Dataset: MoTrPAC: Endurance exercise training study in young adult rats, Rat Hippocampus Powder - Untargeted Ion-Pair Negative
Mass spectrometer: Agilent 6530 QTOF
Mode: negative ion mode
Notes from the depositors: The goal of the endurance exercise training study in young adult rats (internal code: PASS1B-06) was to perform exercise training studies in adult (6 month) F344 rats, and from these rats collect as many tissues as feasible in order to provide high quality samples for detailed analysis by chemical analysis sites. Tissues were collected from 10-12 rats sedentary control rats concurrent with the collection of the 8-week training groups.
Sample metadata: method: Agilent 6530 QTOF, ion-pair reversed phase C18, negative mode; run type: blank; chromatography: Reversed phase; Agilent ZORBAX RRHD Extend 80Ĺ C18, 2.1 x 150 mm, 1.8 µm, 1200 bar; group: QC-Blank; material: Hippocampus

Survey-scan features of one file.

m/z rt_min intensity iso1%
1088.009 14.36 1.9e3 -
1028.002 14.36 1.9e3 82
1086.019 14.36 1.8e3 -
1082.004 14.36 1.8e3 95
1068.013 14.36 1.8e3 -
750.380 14.36 1.7e3 -
1112.029 14.36 1.6e3 -
1016.002 14.36 1.5e3 -
976.011 14.36 1.4e3 -
977.993 14.36 1.4e3 -
1025.009 14.36 1.4e3 -
1010.015 14.36 1.4e3 -
1003.006 14.36 1.4e3 -
774.988 14.36 1.3e3 -
1022.995 14.36 1.3e3 -
959.007 14.36 1.1e3 -
988.997 14.36 1.0e3 -
908.002 14.36 1.0e3 -
475.311 14.36 9.1e2 -
935.006 14.36 8.9e2 -
900.997 14.36 8.1e2 -
883.996 14.36 7.4e2 -
1198.031 14.37 2.0e3 -
1143.014 14.37 1.9e3 -
1157.006 14.37 1.9e3 -
1152.026 14.37 1.9e3 -
1170.030 14.37 1.8e3 -
1182.013 14.37 1.8e3 96
1178.031 14.37 1.7e3 -
1120.021 14.37 1.7e3 -
485.265 14.37 1.7e3 -
1101.007 14.37 1.6e3 -
605.036 14.37 1.5e3 -
1019.999 14.37 1.5e3 -
266.142 14.37 1.3e3 -
945.000 14.37 1.2e3 -
890.986 14.37 7.6e2 -
908.990 14.37 6.7e2 -
1012.035 14.39 1.5e3 -
1085.029 14.39 1.3e3 -
1096.015 14.41 2.0e3 -
1052.022 14.41 1.9e3 -
1196.025 14.41 1.9e3 -
1072.017 14.41 1.9e3 75
1004.008 14.41 1.8e3 -
1078.006 14.41 1.8e3 -
1110.019 14.41 1.8e3 -
1165.000 14.41 1.7e3 -
1141.012 14.41 1.7e3 -
988.009 14.41 1.6e3 -
1009.006 14.41 1.5e3 -
1007.003 14.41 1.4e3 -
974.015 14.41 1.4e3 -
1018.986 14.41 1.3e3 -
961.996 14.41 1.2e3 -
893.984 14.41 1.2e3 -
1188.164 14.41 1.0e3 -
930.993 14.41 9.5e2 -
899.994 14.41 9.2e2 -
727.567 14.41 8.8e2 -
808.997 14.41 8.8e2 -
834.019 14.41 7.2e2 -
913.012 14.41 7.2e2 -
1164.027 14.42 2.0e3 -
787.224 14.42 1.9e3 -
1156.026 14.42 1.8e3 -
574.287 14.42 1.5e3 -
1002.000 14.42 1.4e3 -
617.274 14.42 1.4e3 -
1016.997 14.42 1.2e3 -
943.991 14.42 1.2e3 -
468.095 14.42 9.8e2 -
464.117 14.42 7.4e2 -
542.300 14.44 2.0e3 -
1168.018 14.44 2.0e3 -
1092.017 14.44 1.9e3 -
407.255 14.44 1.8e3 -
998.006 14.44 1.5e3 -
952.001 14.44 1.5e3 -
1051.012 14.44 1.4e3 -
1173.007 14.44 1.4e3 -
648.314 14.44 1.3e3 -
872.199 14.44 1.3e3 -
491.304 14.44 1.3e3 -
570.311 14.44 1.2e3 -
545.264 14.44 1.1e3 -
558.274 14.44 1.1e3 -
1127.116 14.44 1.1e3 -
469.276 14.44 1.0e3 -
927.007 14.44 7.9e2 -
921.008 14.44 7.9e2 -
1032.032 14.46 2.0e3 -
1094.019 14.46 1.8e3 -
1008.016 14.46 1.5e3 -
972.020 14.46 1.4e3 -
556.286 14.46 1.2e3 -
989.017 14.46 1.1e3 -
915.007 14.46 7.9e2 -
551.304 14.47 1.8e3 -
1058.015 14.47 1.8e3 -
1012.018 14.47 1.5e3 -
1131.009 14.47 1.4e3 -
949.996 14.47 1.2e3 -
1119.018 14.47 1.1e3 -
939.008 14.47 1.1e3 -
595.973 14.47 8.0e2 -
1172.019 14.49 2.0e3 -
327.189 14.49 1.9e3 -
1192.029 14.49 1.9e3 -
1160.018 14.49 1.9e3 -
1146.021 14.49 1.8e3 -
1136.019 14.49 1.8e3 -
1138.037 14.49 1.8e3 -
1054.019 14.49 1.7e3 63
390.300 14.49 1.6e3 -
970.009 14.49 1.5e3 -
1020.022 14.49 1.5e3 -
1186.026 14.49 1.5e3 -
1091.029 14.49 1.4e3 -
1018.020 14.49 1.3e3 -
1053.015 14.49 1.2e3 -
926.009 14.49 1.2e3 -
950.018 14.49 9.8e2 -
826.001 14.49 8.6e2 -
888.001 14.49 8.1e2 -
677.985 14.49 6.6e2 -
1142.028 14.51 2.0e3 -
1132.027 14.51 2.0e3 -
1148.029 14.51 2.0e3 -
472.328 14.51 1.9e3 -
1174.021 14.51 1.8e3 -
1032.009 14.51 1.7e3 -
1180.031 14.51 1.6e3 -
1022.022 14.51 1.6e3 -
1064.013 14.51 1.4e3 70
1109.006 14.51 1.4e3 -
958.021 14.51 1.3e3 -
1127.019 14.51 1.2e3 -
481.289 14.51 1.2e3 -
667.611 14.51 1.1e3 -
1087.018 14.51 1.0e3 -
1015.004 14.51 9.8e2 -
919.002 14.51 9.0e2 -
922.005 14.51 8.8e2 -
1184.047 14.52 1.9e3 -
1098.026 14.52 1.8e3 -
1116.027 14.52 1.7e3 -
1122.021 14.52 1.7e3 -
727.576 14.52 1.6e3 -
1170.033 14.52 1.5e3 94
1194.035 14.52 1.5e3 -
1158.025 14.52 1.4e3 -
493.329 14.52 1.4e3 -
960.021 14.52 1.4e3 -
1104.022 14.52 1.3e3 -
978.014 14.52 1.3e3 -
986.014 14.52 1.3e3 -
1155.024 14.52 1.2e3 -
811.574 14.52 1.2e3 -
1061.012 14.52 1.0e3 -
910.014 14.52 1.0e3 -
731.608 14.52 9.6e2 -
955.012 14.52 9.2e2 -
465.301 14.52 9.1e2 -
896.970 14.52 8.5e2 -
967.010 14.52 6.8e2 -
1110.019 14.54 2.0e3 -
953.022 14.54 1.9e3 -
570.320 14.54 1.7e3 -
1188.027 14.54 1.7e3 -
1024.019 14.54 1.5e3 55
1044.013 14.54 1.5e3 -
1000.028 14.54 1.4e3 -
512.300 14.54 1.3e3 -
1183.028 14.54 1.1e3 -
916.018 14.54 1.0e3 -
930.006 14.54 1.0e3 -
1029.018 14.54 9.5e2 -
727.627 14.54 9.4e2 -
573.308 14.56 2.0e3 -
1123.002 14.56 2.0e3 -
1124.033 14.56 1.6e3 -
1072.037 14.56 1.5e3 -
1179.030 14.56 1.4e3 -
1097.013 14.56 1.1e3 -
1079.018 14.56 1.1e3 -
1193.033 14.56 1.0e3 -
928.019 14.56 8.4e2 -
1019.024 14.56 7.3e2 -
886.024 14.56 6.8e2 -
900.011 14.56 6.8e2 -
468.283 14.57 2.1e3 -
1128.033 14.57 1.8e3 -
1104.034 14.57 1.3e3 -
1120.034 14.57 1.3e3 -
1002.023 14.57 1.2e3 -
1175.042 14.57 1.2e3 -
1042.031 14.57 1.2e3 98
1091.021 14.57 1.1e3 107
914.010 14.57 1.1e3 -
987.014 14.57 8.8e2 -
1187.048 14.57 8.7e2 -
924.018 14.57 8.7e2 -
633.282 14.57 8.6e2 -
941.028 14.57 7.2e2 -
545.282 14.59 1.7e3 -
1122.042 14.59 1.5e3 -
1086.037 14.59 1.5e3 -
1182.035 14.59 1.5e3 -
1190.039 14.59 1.4e3 -
1059.023 14.59 1.4e3 -
1064.033 14.59 1.3e3 -
1030.028 14.59 1.3e3 -
542.314 14.59 1.3e3 -
1046.039 14.59 1.2e3 -
1131.041 14.59 1.2e3 -
1113.030 14.59 1.2e3 -
1101.027 14.59 1.1e3 -
298.156 14.59 1.0e3 -
994.038 14.59 1.0e3 -
1049.031 14.59 9.1e2 -
942.038 14.59 8.8e2 -
737.060 14.61 1.9e3 58
647.328 14.61 1.9e3 -
1172.044 14.61 1.7e3 -
1182.054 14.61 1.7e3 -
1132.041 14.61 1.7e3 64
1114.035 14.61 1.5e3 -
1082.035 14.61 1.4e3 -
1156.039 14.61 1.4e3 -
1158.038 14.61 1.4e3 -
1106.041 14.61 1.2e3 -
382.131 14.61 1.2e3 -
574.308 14.61 1.2e3 -
1156.192 14.61 1.1e3 -
1008.033 14.61 1.0e3 -
1145.042 14.61 9.9e2 -
467.289 14.61 9.8e2 -
950.030 14.61 9.7e2 -
1036.038 14.61 9.6e2 -
978.032 14.61 9.5e2 -
1027.028 14.61 9.4e2 -
952.018 14.61 9.1e2 -
946.025 14.61 9.1e2 -
1056.191 14.61 7.8e2 -
1108.037 14.62 1.5e3 70
1058.033 14.62 1.4e3 -
323.169 14.62 1.4e3 -
498.301 14.62 1.4e3 -
1166.042 14.62 1.3e3 -
1050.040 14.62 1.3e3 -
607.379 14.62 1.3e3 -
1024.030 14.62 1.2e3 -
1107.029 14.62 1.2e3 -
970.025 14.62 1.2e3 -
964.018 14.62 1.1e3 71
510.323 14.62 9.7e2 -
1097.035 14.62 9.2e2 -
948.023 14.62 9.2e2 -
912.016 14.62 8.9e2 -
63.993 14.62 8.8e2 -
995.028 14.62 7.9e2 -
918.018 14.62 7.7e2 -
1021.019 14.62 7.1e2 -
1075.194 14.62 6.5e2 -
573.315 14.64 1.9e3 -
1140.035 14.64 1.6e3 62
551.321 14.64 1.4e3 -
554.454 14.64 1.4e3 -
512.310 14.64 1.3e3 -
565.335 14.64 1.3e3 -
722.041 14.64 1.2e3 -
560.152 14.64 1.2e3 -
1028.030 14.64 1.2e3 90
1185.034 14.64 1.2e3 -
602.332 14.64 1.1e3 -
1165.039 14.64 1.1e3 -
1195.041 14.64 1.1e3 -
990.026 14.64 9.9e2 -
546.278 14.64 9.1e2 -
636.005 14.64 9.0e2 -
997.026 14.64 8.6e2 -
907.014 14.66 2.0e3 65
353.202 14.66 1.9e3 -
1112.038 14.66 1.7e3 -
1180.043 14.66 1.5e3 60
557.178 14.66 1.3e3 -
374.164 14.66 1.2e3 -
573.357 14.66 1.2e3 -
1119.032 14.66 9.6e2 -
1177.052 14.66 9.4e2 -
1191.040 14.66 9.3e2 -
429.340 14.66 7.0e2 -
1007.024 14.66 7.0e2 -
824.555 14.67 2.0e3 -
1110.034 14.67 1.6e3 -
558.431 14.67 1.5e3 -
563.127 14.67 1.5e3 -
908.014 14.67 1.4e3 -
993.007 14.67 1.3e3 -
1073.030 14.67 1.2e3 -
571.334 14.67 1.1e3 -
1034.028 14.67 1.1e3 -
926.027 14.67 1.0e3 -
1068.024 14.67 1.0e3 -
1093.029 14.67 9.7e2 -
1153.036 14.67 9.7e2 -
986.029 14.67 9.4e2 -
1060.025 14.67 9.3e2 -
1054.033 14.67 9.3e2 -
511.017 14.67 8.7e2 -
1157.022 14.67 8.6e2 -
1187.032 14.67 8.3e2 -
490.368 14.67 8.3e2 -
936.020 14.67 7.5e2 -
1150.442 14.67 7.3e2 -
586.328 14.69 1.9e3 -
478.150 14.69 1.8e3 -
397.226 14.69 1.2e3 -
1164.026 14.69 1.1e3 -
513.991 14.69 1.0e3 -
513.310 14.69 9.2e2 -
1129.032 14.69 8.6e2 -
1032.261 14.69 8.1e2 -
1053.031 14.69 7.8e2 -
1039.015 14.69 7.7e2 -
938.018 14.69 7.4e2 -
972.018 14.69 7.2e2 -
1045.014 14.69 7.0e2 -
552.085 14.69 6.7e2 -
390.312 14.71 1.5e3 -
475.327 14.71 1.2e3 -
988.022 14.71 1.1e3 -
100.934 14.71 9.6e2 -
568.101 14.71 8.8e2 -
1163.821 14.71 8.7e2 -
503.380 14.71 8.7e2 -
1059.033 14.71 7.9e2 -
1115.026 14.71 7.7e2 -
883.617 14.71 7.7e2 -
467.108 14.71 7.4e2 -
892.013 14.71 7.3e2 -
554.007 14.72 1.5e3 -
491.324 14.72 1.5e3 -
472.339 14.72 1.3e3 -
732.622 14.72 1.2e3 -
1117.243 14.72 9.3e2 -
558.305 14.72 8.9e2 -
1084.025 14.72 8.9e2 -
1163.026 14.72 7.7e2 -
305.023 14.72 7.6e2 -
1127.038 14.72 7.6e2 -
1155.031 14.72 7.5e2 -
632.278 14.74 2.0e3 -
619.291 14.74 2.0e3 -
485.278 14.74 1.4e3 -
441.254 14.74 1.3e3 -
1094.023 14.74 1.2e3 -
1146.025 14.74 1.1e3 -
1110.017 14.74 8.6e2 -
1149.026 14.74 8.2e2 -
1048.012 14.74 7.8e2 -
1151.029 14.74 7.4e2 -
1141.019 14.74 6.9e2 -
804.639 14.74 6.7e2 -
964.031 14.76 1.1e3 -
894.946 14.76 1.0e3 -
1182.036 14.76 8.0e2 -
1033.021 14.76 7.9e2 -
505.349 14.76 7.7e2 -
1176.992 14.76 7.1e2 -
556.289 14.77 1.6e3 -
1004.018 14.77 1.0e3 -
465.305 14.77 9.1e2 -
1122.027 14.77 8.3e2 -
826.019 14.77 7.7e2 -
919.028 14.77 7.1e2 -
632.287 14.79 1.3e3 -
568.271 14.79 1.2e3 -
914.275 14.79 1.1e3 -
498.311 14.79 1.0e3 -
1184.028 14.79 1.0e3 -
999.252 14.79 9.7e2 -
1169.207 14.79 9.0e2 -
1032.035 14.79 8.2e2 -
998.028 14.79 7.8e2 -
1016.029 14.79 7.6e2 -
1006.012 14.81 2.0e3 49
659.342 14.81 1.8e3 -
744.319 14.81 1.6e3 -
577.143 14.81 1.4e3 -
790.583 14.81 1.3e3 -
637.360 14.81 1.2e3 58
1131.260 14.81 1.2e3 -
1084.230 14.81 1.1e3 -
1172.026 14.81 9.7e2 -
1174.009 14.81 8.8e2 -
1046.283 14.81 8.5e2 -
729.594 14.81 7.4e2 -
659.147 14.81 6.6e2 -
